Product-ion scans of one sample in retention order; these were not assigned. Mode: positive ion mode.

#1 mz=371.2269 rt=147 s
| m/z | rel. int. |
|---|---|
| 89.0618 | 54 |
| 133.0576 | 23 |
| 133.0876 | 100 |
| 149.0493 | 22 |
| 152.0710 | 30 |
| 166.0939 | 35 |
| 177.1170 | 50 |
| 185.0744 | 29 |
| 195.0661 | 28 |
| 209.0773 | 21 |
| 211.0946 | 21 |
| 222.1429 | 38 |
| 226.0366 | 25 |
| 239.1462 | 19 |
| 251.1697 | 20 |
| 258.1669 | 26 |
| 265.1719 | 38 |
| 283.1658 | 32 |
| 291.2194 | 19 |
| 325.1609 | 30 |
| 327.2050 | 21 |
| 328.2035 | 26 |
| 333.2272 | 22 |
| 347.4025 | 22 |
| 353.2136 | 23 |
| 354.1983 | 21 |
| 369.1152 | 30 |
| 369.1902 | 74 |

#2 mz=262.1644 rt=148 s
| m/z | rel. int. |
|---|---|
| 82.0333 | 6 |
| 84.0411 | 9 |
| 97.0508 | 6 |
| 103.0219 | 6 |
| 107.0519 | 9 |
| 125.0997 | 9 |
| 142.1150 | 7 |
| 154.1021 | 6 |
| 168.1060 | 7 |
| 174.1241 | 7 |
| 180.1448 | 8 |
| 183.1182 | 8 |
| 184.1222 | 6 |
| 187.0993 | 7 |
| 189.2304 | 6 |
| 190.1316 | 7 |
| 197.0076 | 8 |
| 200.1282 | 15 |
| 201.1164 | 7 |
| 209.1615 | 7 |
| 225.0861 | 6 |
| 234.9803 | 6 |
| 244.0502 | 9 |
| 244.1261 | 8 |
| 244.1564 | 7 |
| 245.0876 | 7 |
| 245.1447 | 7 |
| 262.1620 | 100 |

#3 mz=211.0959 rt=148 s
| m/z | rel. int. |
|---|---|
| 99.0368 | 9 |
| 105.0134 | 9 |
| 105.0352 | 16 |
| 109.0974 | 6 |
| 116.0657 | 12 |
| 125.0140 | 11 |
| 125.0527 | 12 |
| 125.1006 | 7 |
| 139.0620 | 12 |
| 148.9859 | 14 |
| 149.0575 | 59 |
| 150.0583 | 10 |
| 167.0220 | 13 |
| 175.0738 | 9 |
| 178.0587 | 12 |
| 181.0954 | 5 |
| 193.0859 | 14 |
| 193.1308 | 31 |
| 194.0366 | 9 |
| 194.0550 | 10 |
| 211.0940 | 100 |

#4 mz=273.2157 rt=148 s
| m/z | rel. int. |
|---|---|
| 84.0837 | 82 |
| 85.0125 | 58 |
| 86.0954 | 40 |
| 114.0497 | 37 |
| 122.0524 | 44 |
| 143.0930 | 41 |
| 145.1202 | 42 |
| 146.1248 | 49 |
| 152.0717 | 50 |
| 158.1140 | 51 |
| 160.0620 | 65 |
| 167.0850 | 37 |
| 171.1451 | 34 |
| 172.0726 | 38 |
| 187.1323 | 48 |
| 188.1277 | 40 |
| 189.9641 | 42 |
| 215.0836 | 42 |
| 223.0939 | 39 |
| 226.1825 | 100 |
| 227.1802 | 38 |
| 238.0840 | 41 |
| 245.0868 | 46 |
| 251.1696 | 40 |
| 255.1195 | 75 |
| 256.1322 | 44 |
| 256.1835 | 64 |
| 262.0685 | 50 |

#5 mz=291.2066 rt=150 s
| m/z | rel. int. |
|---|---|
| 102.0664 | 3 |
| 109.0915 | 4 |
| 127.0674 | 3 |
| 134.0176 | 3 |
| 150.1173 | 3 |
| 165.1388 | 3 |
| 177.1017 | 3 |
| 233.1100 | 3 |
| 233.1633 | 5 |
| 237.0424 | 3 |
| 244.1523 | 3 |
| 245.0760 | 3 |
| 249.0735 | 3 |
| 255.1557 | 3 |
| 259.1818 | 5 |
| 260.0485 | 3 |
| 260.1645 | 4 |
| 263.0579 | 3 |
| 271.1504 | 5 |
| 273.0610 | 3 |
| 273.0928 | 4 |
| 273.1699 | 4 |
| 273.1970 | 6 |
| 274.1241 | 3 |
| 274.1839 | 4 |
| 275.1808 | 3 |
| 276.2270 | 4 |
| 291.2039 | 100 |

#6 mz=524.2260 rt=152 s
| m/z | rel. int. |
|---|---|
| 95.0804 | 3 |
| 130.0807 | 4 |
| 210.1073 | 12 |
| 267.1252 | 5 |
| 337.1035 | 100 |
| 337.1538 | 4 |
| 338.1116 | 23 |
| 339.1031 | 4 |
| 339.1441 | 4 |
| 365.1205 | 5 |
| 365.1457 | 3 |

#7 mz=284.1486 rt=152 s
| m/z | rel. int. |
|---|---|
| 85.1036 | 10 |
| 97.0998 | 18 |
| 121.1053 | 11 |
| 129.0899 | 9 |
| 139.1111 | 10 |
| 165.0900 | 9 |
| 172.0580 | 19 |
| 182.0843 | 9 |
| 185.1216 | 9 |
| 207.1067 | 15 |
| 213.0816 | 9 |
| 218.0157 | 10 |
| 219.1331 | 15 |
| 240.1322 | 11 |
| 240.1537 | 13 |
| 247.1390 | 10 |
| 260.0463 | 9 |
| 262.0974 | 14 |
| 265.1091 | 13 |
| 265.1358 | 33 |
| 265.1632 | 9 |
| 265.2116 | 19 |
| 265.2550 | 41 |
| 266.1090 | 11 |
| 266.1350 | 10 |
| 267.1591 | 13 |
| 282.1354 | 11 |
| 284.1515 | 100 |

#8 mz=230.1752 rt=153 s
| m/z | rel. int. |
|---|---|
| 136.1581 | 13 |
| 155.1032 | 12 |
| 157.0205 | 19 |
| 167.1104 | 22 |
| 168.1335 | 51 |
| 170.1501 | 23 |
| 172.1326 | 16 |
| 183.1021 | 14 |
| 184.1136 | 16 |
| 184.1661 | 19 |
| 185.1762 | 14 |
| 186.1518 | 19 |
| 187.0290 | 6 |
| 187.1412 | 10 |
| 189.0932 | 15 |
| 193.1090 | 7 |
| 195.0911 | 14 |
| 196.1355 | 10 |
| 200.0728 | 19 |
| 212.1261 | 16 |
| 212.1670 | 49 |
| 213.0103 | 14 |
| 213.0975 | 33 |
| 214.1090 | 18 |
| 214.1428 | 20 |
| 230.1792 | 100 |

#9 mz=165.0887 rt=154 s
| m/z | rel. int. |
|---|---|
| 84.9598 | 22 |
| 105.0730 | 23 |
| 144.8108 | 17 |
| 165.0874 | 100 |

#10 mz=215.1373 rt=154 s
| m/z | rel. int. |
|---|---|
| 105.0733 | 9 |
| 107.0532 | 11 |
| 124.0964 | 9 |
| 154.0713 | 17 |
| 154.1202 | 40 |
| 155.1125 | 18 |
| 157.0233 | 9 |
| 159.0952 | 6 |
| 160.1041 | 11 |
| 163.1104 | 12 |
| 172.1009 | 20 |
| 172.1285 | 65 |
| 172.9356 | 3 |
| 173.1373 | 4 |
| 180.0812 | 9 |
| 181.0933 | 9 |
| 181.1257 | 15 |
| 196.1373 | 15 |
| 197.1060 | 11 |
| 198.1464 | 8 |
| 211.1987 | 9 |
| 215.1352 | 100 |

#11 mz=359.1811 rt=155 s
| m/z | rel. int. |
|---|---|
| 91.0582 | 7 |
| 105.0358 | 15 |
| 106.0380 | 10 |
| 111.0456 | 8 |
| 114.0969 | 7 |
| 123.0511 | 7 |
| 125.0639 | 8 |
| 157.0619 | 27 |
| 163.0281 | 9 |
| 163.0745 | 47 |
| 174.0734 | 13 |
| 181.0517 | 14 |
| 188.0371 | 7 |
| 196.1091 | 7 |
| 232.1621 | 7 |
| 238.1822 | 7 |
| 264.0588 | 8 |
| 305.1060 | 8 |
| 312.1599 | 8 |
| 312.2197 | 7 |
| 314.1941 | 11 |
| 315.0771 | 10 |
| 324.1871 | 8 |
| 325.1435 | 7 |
| 341.2518 | 8 |
| 357.1664 | 11 |
| 357.2003 | 10 |
| 359.1808 | 100 |

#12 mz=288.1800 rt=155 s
| m/z | rel. int. |
|---|---|
| 100.0628 | 15 |
| 105.0707 | 14 |
| 111.0656 | 13 |
| 118.0502 | 15 |
| 119.0814 | 16 |
| 125.1036 | 13 |
| 128.0558 | 25 |
| 146.0692 | 21 |
| 158.0966 | 16 |
| 159.1164 | 14 |
| 167.0750 | 31 |
| 169.1256 | 17 |
| 170.0888 | 12 |
| 174.0737 | 96 |
| 181.1122 | 18 |
| 187.1366 | 13 |
| 198.1384 | 12 |
| 223.0579 | 13 |
| 226.1785 | 15 |
| 230.1749 | 37 |
| 242.1716 | 21 |
| 243.1355 | 27 |
| 248.1254 | 12 |
| 271.1590 | 13 |
| 272.1493 | 17 |
| 272.1917 | 14 |
| 279.0744 | 14 |
| 288.1764 | 100 |

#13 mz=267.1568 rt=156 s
| m/z | rel. int. |
|---|---|
| 125.0351 | 20 |
| 135.0489 | 22 |
| 141.0509 | 19 |
| 150.0732 | 19 |
| 157.0883 | 21 |
| 167.0575 | 22 |
| 167.1050 | 18 |
| 175.0933 | 32 |
| 189.1372 | 17 |
| 195.0427 | 17 |
| 195.0804 | 18 |
| 210.1186 | 17 |
| 213.1104 | 38 |
| 214.1233 | 17 |
| 218.0733 | 18 |
| 221.0683 | 19 |
| 231.0507 | 34 |
| 231.1252 | 100 |
| 232.1200 | 23 |
| 232.1391 | 21 |
| 237.1324 | 17 |
| 237.2104 | 23 |
| 248.1012 | 26 |
| 249.0661 | 18 |
| 249.1207 | 35 |
| 249.1426 | 27 |
| 250.1267 | 40 |
| 265.1340 | 19 |

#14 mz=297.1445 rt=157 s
| m/z | rel. int. |
|---|---|
| 79.0454 | 10 |
| 98.0490 | 11 |
| 139.0726 | 7 |
| 163.1478 | 7 |
| 165.1362 | 7 |
| 183.1133 | 8 |
| 184.1341 | 7 |
| 192.0755 | 7 |
| 194.1207 | 7 |
| 217.1647 | 8 |
| 229.0705 | 7 |
| 233.1206 | 9 |
| 235.1377 | 9 |
| 251.0968 | 17 |
| 251.1372 | 31 |
| 252.1418 | 9 |
| 257.2483 | 20 |
| 261.1835 | 8 |
| 265.1557 | 13 |
| 266.1456 | 8 |
| 278.1580 | 13 |
| 279.1726 | 7 |
| 279.2042 | 8 |
| 280.1285 | 8 |
| 281.2423 | 7 |
| 295.1140 | 14 |
| 295.1593 | 9 |
| 297.1438 | 100 |

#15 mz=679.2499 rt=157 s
| m/z | rel. int. |
|---|---|
| 259.0604 | 3 |
| 271.0961 | 3 |
| 337.1022 | 56 |
| 338.1109 | 18 |
| 355.2150 | 3 |
| 365.0544 | 8 |
| 365.1328 | 100 |
| 366.1515 | 10 |
| 375.1182 | 4 |

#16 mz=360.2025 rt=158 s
| m/z | rel. int. |
|---|---|
| 86.0939 | 11 |
| 105.0374 | 30 |
| 116.1120 | 12 |
| 148.0863 | 11 |
| 163.0726 | 80 |
| 168.0702 | 9 |
| 174.0804 | 16 |
| 183.0667 | 14 |
| 184.1035 | 9 |
| 185.1128 | 11 |
| 187.1258 | 12 |
| 200.1323 | 16 |
| 202.1230 | 14 |
| 216.1177 | 9 |
| 228.1353 | 14 |
| 229.1302 | 25 |
| 237.1529 | 9 |
| 265.1599 | 9 |
| 289.1103 | 12 |
| 290.1358 | 15 |
| 300.1976 | 10 |
| 316.1967 | 10 |
| 336.2423 | 12 |
| 341.1427 | 14 |
| 341.2072 | 14 |
| 358.1834 | 24 |
| 358.2372 | 16 |
| 360.2032 | 100 |

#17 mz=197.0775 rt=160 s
| m/z | rel. int. |
|---|---|
| 91.0461 | 100 |
| 97.0735 | 40 |
| 118.0614 | 36 |
| 119.0929 | 25 |
| 128.1005 | 29 |
| 131.0532 | 25 |
| 131.0920 | 43 |
| 133.1014 | 75 |
| 150.1035 | 25 |
| 151.1212 | 48 |
| 152.0950 | 47 |
| 161.0800 | 86 |
| 162.1004 | 34 |
| 179.0572 | 28 |
| 181.1692 | 48 |

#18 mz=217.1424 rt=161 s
| m/z | rel. int. |
|---|---|
| 95.0808 | 12 |
| 97.1060 | 11 |
| 102.0518 | 12 |
| 105.0338 | 16 |
| 107.0926 | 12 |
| 117.0720 | 11 |
| 147.0706 | 9 |
| 153.0941 | 11 |
| 173.1126 | 13 |
| 178.9934 | 7 |
| 180.0994 | 28 |
| 183.1207 | 9 |
| 183.1381 | 20 |
| 188.1199 | 15 |
| 192.0850 | 4 |
| 193.0531 | 8 |
| 198.0790 | 17 |
| 198.0960 | 10 |
| 198.1837 | 10 |
| 199.1315 | 19 |
| 200.1098 | 4 |
| 201.1128 | 6 |
| 202.2041 | 8 |
| 204.0847 | 6 |
| 217.1408 | 100 |

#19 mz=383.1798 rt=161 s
| m/z | rel. int. |
|---|---|
| 100.0428 | 5 |
| 136.0767 | 5 |
| 139.0399 | 12 |
| 178.0667 | 6 |
| 195.0905 | 5 |
| 196.1022 | 4 |
| 210.1114 | 6 |
| 221.0728 | 5 |
| 235.0688 | 6 |
| 247.0399 | 5 |
| 259.1309 | 5 |
| 267.1259 | 5 |
| 280.1455 | 5 |
| 281.1451 | 5 |
| 284.1312 | 6 |
| 319.1652 | 6 |
| 328.1671 | 5 |
| 345.1274 | 5 |
| 347.1354 | 8 |
| 347.1637 | 7 |
| 363.1526 | 14 |
| 364.1722 | 14 |
| 365.1755 | 19 |
| 366.1702 | 10 |
| 381.1378 | 23 |
| 381.1664 | 16 |
| 381.2191 | 11 |
| 383.1817 | 100 |

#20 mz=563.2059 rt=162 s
| m/z | rel. int. |
|---|---|
| 137.0583 | 3 |
| 159.1076 | 4 |
| 185.1346 | 3 |
| 201.0445 | 3 |
| 203.0421 | 4 |
| 204.0636 | 5 |
| 211.0784 | 3 |
| 218.1768 | 3 |
| 227.1355 | 3 |
| 234.0670 | 3 |
| 242.1399 | 3 |
| 251.1227 | 3 |
| 265.1402 | 4 |
| 267.1451 | 5 |
| 292.1166 | 3 |
| 311.0685 | 3 |
| 337.0932 | 7 |
| 339.1142 | 3 |
| 353.1279 | 5 |
| 365.1115 | 4 |
| 365.1364 | 6 |
| 395.1090 | 3 |
| 400.1293 | 3 |
| 401.1471 | 6 |
| 404.1176 | 3 |
| 404.1629 | 5 |
| 455.2155 | 3 |
| 563.2034 | 100 |

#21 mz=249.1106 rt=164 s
| m/z | rel. int. |
|---|---|
| 115.0332 | 47 |
| 116.0537 | 81 |
| 125.0990 | 40 |
| 157.0880 | 50 |
| 159.0494 | 86 |
| 167.1090 | 71 |
| 174.1487 | 42 |
| 175.1563 | 62 |
| 177.0899 | 42 |
| 180.0812 | 42 |
| 185.1257 | 100 |
| 187.0847 | 38 |
| 190.1062 | 34 |
| 191.0450 | 53 |
| 195.0854 | 46 |
| 201.0726 | 58 |
| 203.1191 | 51 |
| 203.1402 | 70 |
| 204.0817 | 34 |
| 207.0978 | 39 |
| 208.1366 | 78 |
| 213.1197 | 76 |
| 215.1365 | 56 |
| 229.1586 | 38 |
| 231.0982 | 49 |
| 231.1094 | 63 |
| 232.0957 | 43 |
| 233.1448 | 43 |

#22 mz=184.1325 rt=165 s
| m/z | rel. int. |
|---|---|
| 91.0531 | 8 |
| 95.0795 | 12 |
| 102.0265 | 3 |
| 102.0441 | 2 |
| 119.0888 | 3 |
| 121.0993 | 8 |
| 123.0420 | 6 |
| 125.0520 | 11 |
| 125.0968 | 7 |
| 135.0497 | 13 |
| 139.0762 | 5 |
| 141.9634 | 5 |
| 153.0890 | 7 |
| 155.0660 | 7 |
| 156.1215 | 7 |
| 156.1447 | 9 |
| 159.9727 | 9 |
| 160.9712 | 7 |
| 165.0639 | 5 |
| 166.1329 | 7 |
| 166.8158 | 2 |
| 169.1278 | 8 |
| 177.9783 | 5 |
| 182.1203 | 9 |
| 184.1308 | 100 |

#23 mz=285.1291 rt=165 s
| m/z | rel. int. |
|---|---|
| 85.1035 | 11 |
| 99.0546 | 9 |
| 109.1034 | 8 |
| 113.0735 | 31 |
| 114.0992 | 11 |
| 131.1210 | 8 |
| 172.1067 | 17 |
| 172.1336 | 100 |
| 173.1369 | 19 |
| 174.1070 | 9 |
| 183.0573 | 10 |
| 189.1208 | 11 |
| 193.0983 | 10 |
| 195.1281 | 8 |
| 205.1283 | 8 |
| 217.0603 | 10 |
| 220.1421 | 9 |
| 221.0377 | 10 |
| 233.0616 | 25 |
| 240.1289 | 10 |
| 252.1298 | 14 |
| 265.0966 | 13 |
| 268.1431 | 10 |
| 269.1870 | 21 |
| 270.1544 | 20 |
| 283.1098 | 15 |
| 283.1561 | 42 |
| 285.1300 | 87 |

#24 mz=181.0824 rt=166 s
| m/z | rel. int. |
|---|---|
| 101.0497 | 4 |
| 111.0335 | 3 |
| 123.1124 | 4 |
| 149.0641 | 1 |
| 149.9833 | 4 |
| 155.0683 | 6 |
| 157.9690 | 5 |
| 159.9656 | 5 |
| 163.0729 | 4 |
| 165.0877 | 4 |
| 181.0841 | 100 |

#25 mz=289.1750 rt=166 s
| m/z | rel. int. |
|---|---|
| 84.0565 | 7 |
| 86.0983 | 6 |
| 97.0953 | 7 |
| 116.0327 | 8 |
| 116.0674 | 7 |
| 160.0786 | 7 |
| 163.1188 | 7 |
| 174.0588 | 9 |
| 178.1217 | 7 |
| 180.1055 | 8 |
| 185.1161 | 7 |
| 196.1326 | 13 |
| 198.1510 | 10 |
| 221.1102 | 8 |
| 228.1378 | 7 |
| 229.1776 | 9 |
| 237.1523 | 7 |
| 239.1378 | 12 |
| 246.1580 | 7 |
| 252.1844 | 9 |
| 254.1412 | 13 |
| 270.1476 | 7 |
| 272.1534 | 13 |
| 273.1319 | 7 |
| 287.1044 | 7 |
| 287.1420 | 7 |
| 287.2430 | 9 |
| 289.1720 | 100 |

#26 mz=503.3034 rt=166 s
| m/z | rel. int. |
|---|---|
| 133.0877 | 100 |
| 177.1099 | 85 |
| 178.9475 | 14 |
| 213.0876 | 15 |
| 221.1155 | 14 |
| 225.1433 | 15 |
| 233.0796 | 15 |
| 235.1876 | 14 |
| 237.0889 | 18 |
| 245.1423 | 21 |
| 247.1783 | 13 |
| 259.1697 | 16 |
| 261.1136 | 49 |
| 265.0962 | 15 |
| 265.1376 | 26 |
| 267.1484 | 24 |
| 283.1757 | 16 |
| 287.1386 | 13 |
| 287.1830 | 15 |
| 293.1700 | 14 |
| 295.1473 | 15 |
| 303.0818 | 20 |
| 325.1604 | 13 |
| 343.0905 | 15 |
| 353.1677 | 15 |
| 366.2209 | 17 |
| 371.2274 | 24 |
| 416.2412 | 13 |

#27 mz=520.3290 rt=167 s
| m/z | rel. int. |
|---|---|
| 133.0824 | 33 |
| 163.0816 | 12 |
| 175.1541 | 12 |
| 177.0992 | 17 |
| 183.1037 | 13 |
| 219.1087 | 14 |
| 246.0641 | 14 |
| 249.0102 | 11 |
| 252.1264 | 13 |
| 267.1592 | 13 |
| 280.1263 | 12 |
| 281.1245 | 33 |
| 285.1276 | 16 |
| 297.0674 | 12 |
| 327.1946 | 12 |
| 337.1044 | 54 |
| 353.2263 | 15 |
| 365.1377 | 16 |
| 379.2331 | 12 |
| 384.1636 | 13 |
| 503.2216 | 12 |
| 503.3040 | 95 |
| 504.2462 | 12 |
| 504.3103 | 23 |
| 517.2109 | 15 |
| 518.2051 | 14 |
| 518.2458 | 12 |
| 520.3256 | 100 |

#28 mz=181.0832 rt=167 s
| m/z | rel. int. |
|---|---|
| 97.0691 | 5 |
| 105.0288 | 2 |
| 109.1059 | 18 |
| 112.0293 | 6 |
| 113.9796 | 6 |
| 134.1054 | 7 |
| 154.0871 | 5 |
| 159.9691 | 3 |
| 163.0305 | 7 |
| 165.0518 | 6 |
| 177.9765 | 4 |
| 181.0830 | 100 |

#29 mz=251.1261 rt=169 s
| m/z | rel. int. |
|---|---|
| 162.0857 | 5 |
| 174.0564 | 5 |
| 187.1269 | 4 |
| 204.1423 | 7 |
| 210.1130 | 6 |
| 215.1295 | 8 |
| 217.1797 | 4 |
| 223.0600 | 5 |
| 232.0936 | 4 |
| 233.1201 | 11 |
| 233.1459 | 10 |
| 235.0666 | 7 |
| 235.1365 | 7 |
| 247.0999 | 5 |
| 249.1101 | 5 |
| 251.1223 | 100 |

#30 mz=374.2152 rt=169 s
| m/z | rel. int. |
|---|---|
| 88.0782 | 28 |
| 98.0977 | 29 |
| 137.0486 | 21 |
| 140.0491 | 20 |
| 145.0720 | 27 |
| 149.0636 | 26 |
| 158.0649 | 18 |
| 170.0998 | 34 |
| 178.0646 | 20 |
| 181.0299 | 23 |
| 182.1373 | 18 |
| 183.1055 | 18 |
| 188.0932 | 100 |
| 189.1193 | 22 |
| 192.1137 | 23 |
| 197.1319 | 22 |
| 201.1647 | 18 |
| 208.0273 | 23 |
| 211.1256 | 19 |
| 212.1415 | 27 |
| 213.1457 | 24 |
| 213.1871 | 21 |
| 256.0830 | 20 |
| 258.1039 | 20 |
| 260.1384 | 23 |
| 314.2032 | 21 |
| 346.0901 | 21 |
| 372.1931 | 52 |

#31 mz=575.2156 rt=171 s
| m/z | rel. int. |
|---|---|
| 133.0614 | 16 |
| 175.0256 | 10 |
| 211.0545 | 12 |
| 240.1912 | 12 |
| 249.1153 | 39 |
| 258.0916 | 12 |
| 261.1073 | 45 |
| 263.1186 | 11 |
| 265.0701 | 23 |
| 275.0875 | 12 |
| 291.0963 | 11 |
| 292.1531 | 10 |
| 328.9931 | 12 |
| 331.0770 | 14 |
| 335.9866 | 11 |
| 337.0997 | 44 |
| 338.1096 | 14 |
| 353.1498 | 15 |
| 365.1109 | 39 |
| 365.1393 | 100 |
| 365.1734 | 10 |
| 366.1354 | 20 |
| 400.2038 | 10 |
| 429.1431 | 11 |
| 461.2179 | 10 |
| 572.1873 | 11 |
| 572.3293 | 27 |
| 573.3087 | 18 |

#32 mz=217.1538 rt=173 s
| m/z | rel. int. |
|---|---|
| 85.0366 | 3 |
| 99.0845 | 3 |
| 103.0529 | 2 |
| 105.0382 | 3 |
| 105.0628 | 3 |
| 107.0649 | 4 |
| 111.0736 | 3 |
| 114.1208 | 3 |
| 126.1324 | 4 |
| 137.0928 | 3 |
| 137.1099 | 4 |
| 142.0700 | 4 |
| 142.1259 | 4 |
| 154.1629 | 3 |
| 157.0992 | 3 |
| 163.1096 | 3 |
| 168.0826 | 3 |
| 168.1027 | 3 |
| 169.0426 | 3 |
| 170.1228 | 3 |
| 171.1048 | 3 |
| 172.1617 | 3 |
| 173.1064 | 5 |
| 180.1065 | 2 |
| 182.0835 | 2 |
| 185.1320 | 5 |
| 200.1503 | 5 |
| 217.1551 | 100 |

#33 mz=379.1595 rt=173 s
| m/z | rel. int. |
|---|---|
| 137.0453 | 32 |
| 138.0521 | 3 |
| 149.0578 | 2 |
| 152.0497 | 2 |
| 163.0320 | 3 |
| 163.0606 | 5 |
| 168.1115 | 2 |
| 172.0954 | 2 |
| 179.1082 | 3 |
| 181.0502 | 5 |
| 195.0992 | 3 |
| 207.0632 | 3 |
| 207.1089 | 4 |
| 207.1264 | 2 |
| 208.0732 | 4 |
| 225.0768 | 2 |
| 323.1642 | 2 |
| 327.1286 | 3 |
| 333.1364 | 8 |
| 333.1624 | 9 |
| 342.1926 | 3 |
| 343.1241 | 4 |
| 349.1917 | 2 |
| 361.1495 | 64 |
| 362.1492 | 12 |
| 377.2005 | 5 |
| 377.2348 | 3 |
| 379.1606 | 100 |

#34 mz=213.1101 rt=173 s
| m/z | rel. int. |
|---|---|
| 105.0387 | 15 |
| 106.0380 | 21 |
| 109.1021 | 15 |
| 124.1205 | 23 |
| 135.0836 | 26 |
| 150.0644 | 18 |
| 154.1085 | 13 |
| 167.1079 | 17 |
| 168.1011 | 14 |
| 177.0882 | 20 |
| 179.1495 | 16 |
| 195.0919 | 9 |
| 196.0931 | 13 |
| 196.1362 | 18 |
| 197.1560 | 10 |
| 198.1375 | 13 |
| 213.1104 | 100 |

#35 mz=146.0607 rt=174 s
| m/z | rel. int. |
|---|---|
| 118.0394 | 12 |
| 118.0626 | 8 |
| 122.0205 | 13 |
| 146.0620 | 100 |

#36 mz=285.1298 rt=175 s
| m/z | rel. int. |
|---|---|
| 86.1016 | 4 |
| 99.0454 | 5 |
| 101.0599 | 5 |
| 112.0851 | 10 |
| 114.0652 | 4 |
| 125.0960 | 7 |
| 135.0409 | 4 |
| 136.1124 | 4 |
| 149.1342 | 4 |
| 151.0811 | 5 |
| 166.1237 | 5 |
| 172.1011 | 4 |
| 172.1399 | 5 |
| 183.0789 | 6 |
| 214.9545 | 5 |
| 225.1137 | 4 |
| 236.1734 | 4 |
| 248.2463 | 4 |
| 250.1881 | 4 |
| 262.0462 | 5 |
| 266.1477 | 5 |
| 269.1816 | 4 |
| 274.0269 | 4 |
| 277.0913 | 5 |
| 283.0706 | 7 |
| 283.1092 | 14 |
| 283.2047 | 5 |
| 285.1293 | 100 |

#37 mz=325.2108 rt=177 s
| m/z | rel. int. |
|---|---|
| 137.0434 | 36 |
| 155.1101 | 36 |
| 163.1315 | 38 |
| 167.0668 | 72 |
| 181.1013 | 46 |
| 186.1253 | 43 |
| 205.1333 | 36 |
| 209.1530 | 54 |
| 211.1476 | 40 |
| 227.1597 | 45 |
| 236.1688 | 35 |
| 239.1366 | 42 |
| 241.1499 | 39 |
| 245.1016 | 40 |
| 246.1513 | 68 |
| 251.0896 | 68 |
| 264.1195 | 37 |
| 265.0572 | 37 |
| 266.0658 | 38 |
| 289.1863 | 39 |
| 306.1769 | 43 |
| 306.2100 | 50 |
| 307.1823 | 62 |
| 307.2315 | 44 |
| 308.2026 | 55 |
| 309.2083 | 60 |
| 323.1626 | 100 |
| 323.2060 | 60 |

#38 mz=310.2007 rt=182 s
| m/z | rel. int. |
|---|---|
| 121.0417 | 63 |
| 121.0619 | 72 |
| 122.0593 | 42 |
| 129.0891 | 46 |
| 149.0538 | 46 |
| 153.0408 | 100 |
| 158.0774 | 40 |
| 167.0727 | 40 |
| 168.0211 | 39 |
| 184.0849 | 60 |
| 191.1115 | 69 |
| 193.0761 | 49 |
| 219.0802 | 41 |
| 221.0072 | 42 |
| 221.0818 | 46 |
| 229.0159 | 40 |
| 237.1764 | 97 |
| 239.1180 | 55 |
| 247.1190 | 40 |
| 250.1764 | 43 |
| 264.0826 | 42 |
| 273.1676 | 41 |
| 291.1670 | 91 |
| 293.1364 | 49 |
| 293.1868 | 55 |
| 308.0826 | 42 |
| 308.1629 | 77 |
| 308.2220 | 78 |

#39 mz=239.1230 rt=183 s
| m/z | rel. int. |
|---|---|
| 93.0725 | 17 |
| 95.0492 | 27 |
| 105.0367 | 13 |
| 118.0906 | 22 |
| 125.0973 | 12 |
| 137.0565 | 24 |
| 163.0797 | 39 |
| 164.0851 | 21 |
| 171.1017 | 20 |
| 173.1222 | 27 |
| 177.1419 | 19 |
| 183.0683 | 19 |
| 185.0512 | 16 |
| 187.0504 | 22 |
| 189.0962 | 33 |
| 192.0647 | 23 |
| 197.0739 | 17 |
| 203.0582 | 12 |
| 205.0688 | 20 |
| 213.0240 | 13 |
| 213.1151 | 13 |
| 220.1584 | 17 |
| 221.0871 | 20 |
| 221.1191 | 16 |
| 221.1455 | 13 |
| 222.1278 | 15 |
| 223.1746 | 17 |
| 239.1246 | 100 |

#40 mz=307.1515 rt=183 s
| m/z | rel. int. |
|---|---|
| 90.0580 | 4 |
| 99.0772 | 7 |
| 127.0386 | 7 |
| 130.0361 | 4 |
| 153.0432 | 3 |
| 165.0434 | 3 |
| 167.1128 | 6 |
| 172.1325 | 3 |
| 178.1469 | 4 |
| 180.0977 | 4 |
| 201.0092 | 3 |
| 207.1131 | 3 |
| 214.0752 | 4 |
| 219.0913 | 4 |
| 229.0734 | 3 |
| 246.1110 | 4 |
| 250.1545 | 4 |
| 255.2156 | 3 |
| 260.2016 | 6 |
| 280.1302 | 4 |
| 281.2039 | 4 |
| 290.2107 | 4 |
| 291.1371 | 5 |
| 291.1670 | 4 |
| 291.2048 | 3 |
| 305.1327 | 7 |
| 305.2301 | 5 |
| 307.1473 | 100 |

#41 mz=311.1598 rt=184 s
| m/z | rel. int. |
|---|---|
| 81.0560 | 3 |
| 95.0892 | 3 |
| 109.1034 | 3 |
| 110.1050 | 3 |
| 113.1032 | 3 |
| 121.0404 | 10 |
| 121.0648 | 4 |
| 168.0559 | 3 |
| 181.0844 | 3 |
| 184.1205 | 3 |
| 195.0485 | 3 |
| 195.0812 | 3 |
| 196.0178 | 4 |
| 224.0601 | 3 |
| 227.1426 | 3 |
| 257.1523 | 3 |
| 267.0984 | 3 |
| 274.1799 | 3 |
| 275.1983 | 3 |
| 279.0786 | 3 |
| 288.2170 | 3 |
| 293.1480 | 73 |
| 294.1227 | 4 |
| 294.1504 | 6 |
| 295.0911 | 6 |
| 309.1665 | 24 |
| 309.2180 | 3 |
| 311.1556 | 100 |

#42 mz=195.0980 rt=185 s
| m/z | rel. int. |
|---|---|
| 91.0576 | 22 |
| 96.0759 | 22 |
| 101.0611 | 8 |
| 119.0860 | 16 |
| 121.1004 | 34 |
| 150.0616 | 15 |
| 150.0855 | 10 |
| 159.1138 | 19 |
| 166.1272 | 20 |
| 168.1002 | 46 |
| 195.0981 | 100 |

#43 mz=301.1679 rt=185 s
| m/z | rel. int. |
|---|---|
| 123.0434 | 23 |
| 125.0957 | 66 |
| 132.0195 | 25 |
| 135.0744 | 24 |
| 147.0709 | 42 |
| 165.0237 | 22 |
| 171.1057 | 31 |
| 189.1097 | 86 |
| 191.0352 | 35 |
| 193.1607 | 25 |
| 201.1480 | 22 |
| 214.1823 | 23 |
| 217.0789 | 22 |
| 226.1113 | 22 |
| 227.0588 | 55 |
| 229.1223 | 22 |
| 245.0752 | 57 |
| 245.1359 | 24 |
| 246.0698 | 26 |
| 250.0759 | 22 |
| 263.0741 | 70 |
| 264.0688 | 26 |
| 265.1688 | 25 |
| 281.0493 | 29 |
| 283.1515 | 68 |
| 284.1508 | 44 |
| 299.1836 | 22 |
| 301.1684 | 100 |

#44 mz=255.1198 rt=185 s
| m/z | rel. int. |
|---|---|
| 137.0576 | 5 |
| 139.0731 | 4 |
| 142.0792 | 6 |
| 169.0598 | 4 |
| 171.0885 | 3 |
| 175.1328 | 4 |
| 178.0905 | 7 |
| 181.1208 | 4 |
| 183.1075 | 1 |
| 184.1265 | 4 |
| 195.1541 | 6 |
| 203.0600 | 6 |
| 206.1149 | 4 |
| 213.1269 | 4 |
| 214.2217 | 4 |
| 236.1218 | 2 |
| 236.1750 | 4 |
| 237.0867 | 5 |
| 237.1593 | 4 |
| 237.2207 | 5 |
| 238.1310 | 5 |
| 239.1146 | 5 |
| 239.1431 | 3 |
| 239.1824 | 9 |
| 253.0977 | 5 |
| 253.1870 | 4 |
| 255.1170 | 100 |

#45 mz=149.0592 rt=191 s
| m/z | rel. int. |
|---|---|
| 105.0328 | 20 |
| 149.0575 | 100 |

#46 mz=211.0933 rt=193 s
| m/z | rel. int. |
|---|---|
| 93.0292 | 7 |
| 98.9827 | 5 |
| 104.9877 | 6 |
| 105.0067 | 10 |
| 105.0348 | 25 |
| 109.0738 | 6 |
| 133.0502 | 4 |
| 135.1120 | 6 |
| 149.0215 | 14 |
| 149.0597 | 32 |
| 150.0608 | 12 |
| 151.0862 | 2 |
| 156.0914 | 8 |
| 163.0924 | 5 |
| 165.0883 | 7 |
| 170.0527 | 5 |
| 174.0333 | 5 |
| 177.0540 | 5 |
| 177.1545 | 5 |
| 182.1114 | 5 |
| 183.1378 | 6 |
| 183.9986 | 5 |
| 188.1349 | 5 |
| 193.1473 | 13 |
| 195.1000 | 9 |
| 211.0937 | 100 |

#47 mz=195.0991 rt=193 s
| m/z | rel. int. |
|---|---|
| 91.0425 | 5 |
| 99.0490 | 7 |
| 107.0908 | 5 |
| 123.1200 | 4 |
| 125.0520 | 5 |
| 143.1458 | 4 |
| 149.0930 | 6 |
| 151.9473 | 2 |
| 152.1118 | 3 |
| 162.1171 | 3 |
| 168.1172 | 2 |
| 168.1355 | 8 |
| 169.1788 | 5 |
| 176.1244 | 5 |
| 177.1041 | 5 |
| 183.0470 | 3 |
| 189.0432 | 3 |
| 195.0970 | 100 |

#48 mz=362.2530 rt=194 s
| m/z | rel. int. |
|---|---|
| 100.1123 | 34 |
| 101.1184 | 19 |
| 129.1132 | 17 |
| 140.0689 | 14 |
| 154.1230 | 20 |
| 156.1123 | 14 |
| 158.1205 | 48 |
| 163.0749 | 59 |
| 168.1397 | 15 |
| 172.1307 | 100 |
| 182.1200 | 20 |
| 189.1186 | 36 |
| 230.1149 | 16 |
| 236.1533 | 16 |
| 245.0858 | 19 |
| 246.1707 | 15 |
| 284.2207 | 21 |
| 285.0710 | 16 |
| 289.1635 | 21 |
| 316.1665 | 15 |
| 326.2147 | 14 |
| 327.2214 | 17 |
| 342.1943 | 14 |
| 342.2289 | 20 |
| 344.2376 | 44 |
| 345.1599 | 27 |
| 360.2155 | 50 |
| 360.2733 | 56 |

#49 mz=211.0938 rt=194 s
| m/z | rel. int. |
|---|---|
| 87.0381 | 14 |
| 93.0688 | 7 |
| 95.0829 | 16 |
| 99.0437 | 14 |
| 105.0303 | 51 |
| 106.0291 | 9 |
| 121.0448 | 16 |
| 131.0867 | 9 |
| 143.9895 | 14 |
| 149.0658 | 100 |
| 149.1361 | 10 |
| 150.0631 | 42 |
| 153.0858 | 11 |
| 164.1077 | 12 |
| 167.0712 | 8 |
| 170.0422 | 15 |
| 178.1015 | 12 |
| 192.1391 | 10 |
| 193.0833 | 5 |
| 193.1277 | 23 |
| 193.1564 | 9 |
| 194.1119 | 18 |
| 195.1252 | 9 |
| 199.9057 | 10 |
| 201.0991 | 17 |
| 211.0903 | 65 |

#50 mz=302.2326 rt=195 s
| m/z | rel. int. |
|---|---|
| 110.1045 | 76 |
| 114.1275 | 69 |
| 121.0666 | 56 |
| 130.1215 | 56 |
| 131.1235 | 49 |
| 133.0279 | 50 |
| 136.0752 | 51 |
| 139.0433 | 55 |
| 142.1285 | 48 |
| 157.0497 | 53 |
| 163.0750 | 50 |
| 167.0934 | 52 |
| 175.1294 | 66 |
| 183.1367 | 56 |
| 196.0827 | 52 |
| 224.1406 | 48 |
| 228.1579 | 49 |
| 231.1339 | 63 |
| 240.1080 | 48 |
| 247.0701 | 47 |
| 249.1884 | 86 |
| 261.0708 | 65 |
| 267.1898 | 100 |
| 269.0796 | 50 |
| 282.1704 | 47 |
| 285.1945 | 56 |
| 285.2097 | 66 |
| 300.1524 | 58 |

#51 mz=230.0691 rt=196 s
| m/z | rel. int. |
|---|---|
| 76.9320 | 5 |
| 105.0327 | 100 |
| 106.0339 | 17 |
| 135.1020 | 8 |
| 145.0070 | 16 |
| 149.0316 | 8 |
| 149.0601 | 57 |
| 150.0612 | 83 |
| 151.0697 | 8 |
| 151.0846 | 6 |
| 160.9911 | 50 |
| 163.0215 | 12 |
| 179.0038 | 22 |
| 180.0090 | 7 |
| 181.0401 | 19 |
| 184.1656 | 8 |
| 185.0579 | 5 |
| 189.8278 | 5 |
| 197.0120 | 30 |
| 207.0516 | 32 |
| 211.0876 | 16 |
| 212.0982 | 23 |
| 213.1030 | 30 |
| 214.0693 | 5 |
| 215.0219 | 80 |
| 216.0275 | 5 |
| 225.0725 | 10 |
| 230.0698 | 98 |

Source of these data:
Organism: Homo sapiens
Acquired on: maXis
Study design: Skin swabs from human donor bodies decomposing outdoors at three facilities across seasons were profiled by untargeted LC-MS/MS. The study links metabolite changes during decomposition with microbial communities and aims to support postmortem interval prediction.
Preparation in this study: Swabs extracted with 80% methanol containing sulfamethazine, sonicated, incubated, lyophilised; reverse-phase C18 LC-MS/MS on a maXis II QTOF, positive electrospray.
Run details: extract: 80% methanol; material: skin swab; clinical group: deceased; method: reverse phase C18, positive ESI, maXis II; treatment: decomposition of donor body outdoors
Data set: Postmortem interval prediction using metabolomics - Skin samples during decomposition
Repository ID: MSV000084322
